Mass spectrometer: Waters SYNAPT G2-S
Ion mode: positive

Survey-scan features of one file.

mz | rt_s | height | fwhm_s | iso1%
711.036 | 906 | 4.9e2 | 3 | -
603.035 | 906 | 4.4e2 | 8 | -
495.038 | 907 | 5.8e2 | 4 | -
1194.024 | 907 | 4.9e2 | 7 | -
472.532 | 908 | 3.8e2 | 4 | -
660.027 | 908 | 3.6e2 | 3 | -
1196.026 | 908 | 3.8e2 | 2 | -
340.027 | 908 | 4.1e2 | 1 | -
442.037 | 908 | 7.2e2 | 9 | -
607.033 | 909 | 5.2e2 | 4 | -
759.885 | 909 | 4.3e2 | 4 | -
495.032 | 909 | 3.6e2 | 2 | -
552.030 | 909 | 5.5e2 | 5 | -
447.029 | 909 | 3.7e2 | 1 | -
1198.016 | 909 | 3.7e2 | 2 | -
711.034 | 910 | 6.2e2 | 5 | -
712.031 | 911 | 5.7e2 | 4 | -
983.413 | 911 | 4.6e2 | 1 | -
660.029 | 911 | 5.4e2 | 3 | -
554.028 | 911 | 5.0e2 | 2 | -
450.022 | 912 | 3.8e2 | 4 | -
1194.037 | 912 | 3.6e2 | 3 | -
550.033 | 912 | 4.4e2 | 1 | -
715.031 | 913 | 5.5e2 | 3 | -
605.038 | 913 | 4.5e2 | 2 | -
391.036 | 913 | 3.5e2 | 2 | -
336.034 | 913 | 3.7e2 | 1 | -
1194.025 | 914 | 4.2e2 | 4 | -
495.037 | 915 | 5.7e2 | 8 | -
1198.025 | 915 | 3.9e2 | 7 | -
717.022 | 915 | 3.6e2 | 4 | -
714.029 | 915 | 6.2e2 | 2 | -
712.036 | 917 | 4.9e2 | 5 | -
554.030 | 917 | 4.1e2 | 3 | -
658.032 | 917 | 3.7e2 | 2 | -
1033.030 | 917 | 3.6e2 | 3 | -
391.034 | 918 | 5.1e2 | 1 | -
182.181 | 918 | 3.9e2 | 5 | -
662.030 | 918 | 3.8e2 | 6 | -
712.028 | 919 | 5.0e2 | 4 | -
